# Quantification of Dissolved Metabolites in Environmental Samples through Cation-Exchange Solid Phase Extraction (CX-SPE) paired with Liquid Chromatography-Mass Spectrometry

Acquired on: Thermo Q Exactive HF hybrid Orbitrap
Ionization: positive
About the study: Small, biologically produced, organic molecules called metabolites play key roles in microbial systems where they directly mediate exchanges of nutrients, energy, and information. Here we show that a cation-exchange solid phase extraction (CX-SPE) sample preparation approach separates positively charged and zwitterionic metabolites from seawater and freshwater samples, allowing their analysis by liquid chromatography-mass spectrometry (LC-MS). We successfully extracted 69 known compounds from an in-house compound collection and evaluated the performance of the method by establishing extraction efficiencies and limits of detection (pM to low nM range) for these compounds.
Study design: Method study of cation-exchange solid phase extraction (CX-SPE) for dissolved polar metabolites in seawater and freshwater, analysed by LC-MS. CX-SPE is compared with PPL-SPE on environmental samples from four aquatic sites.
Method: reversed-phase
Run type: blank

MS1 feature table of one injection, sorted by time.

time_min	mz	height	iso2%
3.89	210.110	7.8e4	-
3.89	222.974	5.5e4	-
3.90	214.254	5.1e4	-
3.90	188.564	3.4e5	-
3.91	166.080	5.5e4	-
3.91	183.989	5.5e4	-
3.91	167.549	2.1e5	-
3.91	183.138	7.5e4	-
3.91	214.904	6.5e4	-
3.95	102.533	1.6e5	-
3.97	102.533	1.5e5	-
3.97	151.097	6.2e4	-
3.97	207.159	2.8e5	-
3.97	190.050	2.1e5	-
3.97	314.085	5.2e4	-
3.98	224.186	1.2e5	-
3.99	252.217	1.6e5	-
3.99	229.141	1.6e5	-
3.99	214.903	6.2e4	-
4.00	137.060	2.7e5	-
4.01	203.082	5.1e4	-
4.01	188.563	3.2e5	-
4.01	157.122	1.1e5	-
4.01	99.014	7.3e4	-
4.02	139.112	2.2e5	-
4.04	174.055	8.1e4	-
4.05	188.563	3.2e5	-
4.05	119.086	5.6e4	-
4.05	183.989	5.4e4	-
4.06	161.060	5.2e4	-
4.08	214.050	8.6e4	-
4.10	213.280	6.5e4	-
4.10	214.904	6.5e4	-
4.10	99.014	6.1e4	-
4.11	102.533	1.6e5	-
4.11	235.154	9.0e4	-
4.11	188.071	6.8e4	-
4.12	257.136	1.4e5	-
4.12	280.212	1.0e5	-
4.12	188.564	2.9e5	-
4.14	99.014	6.0e4	-
4.14	183.989	5.2e4	-
4.15	225.160	2.6e5	-
4.15	140.107	5.8e4	-
4.16	204.102	1.3e5	-
4.16	213.925	5.7e4	-
4.17	102.533	1.6e5	-
4.18	188.564	3.2e5	-
4.20	145.065	1.3e5	-
4.20	184.043	5.6e4	-
4.21	102.533	2.1e5	-
4.21	169.122	1.8e5	-
4.21	214.050	9.4e4	-
4.22	151.112	1.7e5	-
4.23	252.080	2.7e5	-
4.23	231.567	1.9e5	-
4.23	382.150	8.8e4	-
4.23	405.136	7.7e4	-
4.23	165.578	7.1e4	-
4.23	467.106	6.0e4	-
4.23	102.533	1.5e5	-
4.25	107.086	1.8e5	-
4.28	185.117	6.6e4	-
4.28	187.144	1.3e5	-
4.28	171.138	7.6e4	-
4.29	135.117	5.2e4	-
4.30	188.564	3.2e5	-
4.30	141.051	2.1e5	-
4.30	143.107	1.3e5	-
4.30	99.014	6.1e4	-
4.31	182.154	9.8e4	-
4.31	200.128	8.6e4	-
4.31	171.993	2.1e5	-
4.31	205.084	1.0e5	-
4.31	213.925	6.3e4	-
4.32	123.965	1.7e5	-
4.32	121.065	1.1e5	-
4.32	183.102	1.1e5	-
4.32	105.954	6.9e4	-
4.32	121.966	3.8e5	-
4.32	103.956	1.6e5	-
4.33	115.958	9.4e4	-
4.33	188.563	3.7e5	-
4.34	124.112	7.8e4	-
4.35	169.134	8.8e4	-
4.35	222.975	5.3e4	-
4.36	102.533	2.0e5	-
4.36	207.088	2.9e5	-
4.36	205.097	8.4e4	-
4.36	214.904	5.7e4	-
4.37	188.564	3.3e5	-
4.37	246.170	5.3e4	-
4.37	206.082	2.0e5	-
4.37	224.128	5.7e4	-
4.38	99.014	7.3e4	-
4.40	194.118	2.0e5	-
4.41	171.055	5.2e4	-
4.41	102.533	1.9e5	-
4.42	152.055	5.4e4	-
4.43	153.128	6.8e4	-
4.44	225.149	6.1e4	-
4.45	177.128	3.5e5	-
4.45	111.541	1.4e5	-
4.45	187.050	1.3e5	-
4.45	159.117	5.6e4	-
4.46	328.100	2.6e5	-
4.47	102.533	2.0e5	-
4.48	105.034	8.0e4	-
4.48	125.096	1.6e5	-
4.48	99.014	6.1e4	-
4.49	146.079	9.5e4	-
4.50	144.138	3.7e5	-
4.50	233.056	6.3e4	-
4.52	102.533	2.0e5	-
4.52	370.074	5.3e4	-
4.52	476.307	7.4e4	-
4.53	216.066	7.1e4	-
4.54	102.533	2.2e5	-
4.54	109.102	2.1e5	-
4.54	146.060	2.8e5	-
4.54	155.107	1.2e5	-
4.55	213.146	1.3e5	-
4.56	236.222	1.6e5	-
4.56	175.097	7.0e4	-
4.57	143.070	5.4e4	-
4.57	197.079	5.2e4	-
4.58	222.149	7.9e4	-
4.59	179.118	5.2e4	-
4.59	230.085	2.6e5	-
4.59	275.143	1.4e5	-
4.59	183.989	6.5e4	-
4.60	170.027	1.9e5	-
4.60	340.260	8.8e4	-
4.60	252.067	6.6e4	-
4.63	166.123	6.5e4	-
4.63	216.096	1.7e5	-
4.63	187.144	6.9e4	-
4.64	190.050	2.0e5	-
4.64	139.112	1.6e5	-
4.64	157.122	1.2e5	-
4.65	227.187	5.1e4	-
4.65	182.129	2.1e5	-
4.66	214.050	1.2e5	-
4.67	180.102	1.2e5	-
4.68	210.059	1.8e5	-
4.68	216.066	1.2e5	-
4.68	161.060	6.9e4	-
4.68	163.039	3.5e5	9
4.68	150.091	1.4e5	-
4.68	214.904	5.6e4	-
4.69	276.913	8.8e4	-
4.69	520.334	7.3e4	-
4.69	278.910	6.2e4	-
4.70	188.564	3.9e5	-
4.70	197.117	5.3e4	-
4.70	102.092	1.9e5	-
4.70	134.071	5.8e4	-
4.71	174.995	9.2e4	-
4.71	111.985	7.5e4	-
4.73	149.060	2.0e5	-
4.73	121.029	2.0e5	-
4.73	230.045	5.5e4	-
4.73	206.082	5.3e4	-
4.73	291.065	5.1e4	-
4.73	212.129	5.1e4	-
4.74	188.564	3.9e5	-
4.74	164.060	1.4e5	-
4.74	173.117	7.9e4	-
4.74	109.102	1.9e5	-
4.74	198.055	1.5e5	-
4.75	102.533	2.6e5	-
4.75	216.096	1.5e5	-
4.75	138.995	8.9e4	-
4.75	181.090	5.4e4	-
4.75	183.989	5.2e4	-
4.76	148.076	1.4e5	-
4.76	167.070	5.5e4	-
4.77	155.107	1.8e5	-
4.77	166.080	1.8e5	-
4.77	312.943	5.1e4	-
4.79	160.076	3.2e5	-
4.79	216.160	2.2e5	-
4.80	198.149	5.3e4	-
4.80	286.942	1.4e5	-
4.80	139.112	1.1e5	-
4.80	161.060	6.6e4	-
4.81	342.080	9.6e4	-
4.81	350.083	8.0e4	-
4.81	134.071	6.1e4	-
4.81	288.939	5.4e4	-
4.82	123.117	1.0e5	-
4.83	214.050	2.8e5	-
4.83	147.044	1.3e5	-
4.83	191.034	1.2e5	-
4.83	181.086	8.4e4	-
4.83	191.104	8.1e4	-
4.83	102.028	7.2e4	-
4.83	163.075	8.8e4	-
4.83	153.128	7.4e4	-
4.83	135.117	7.2e4	-
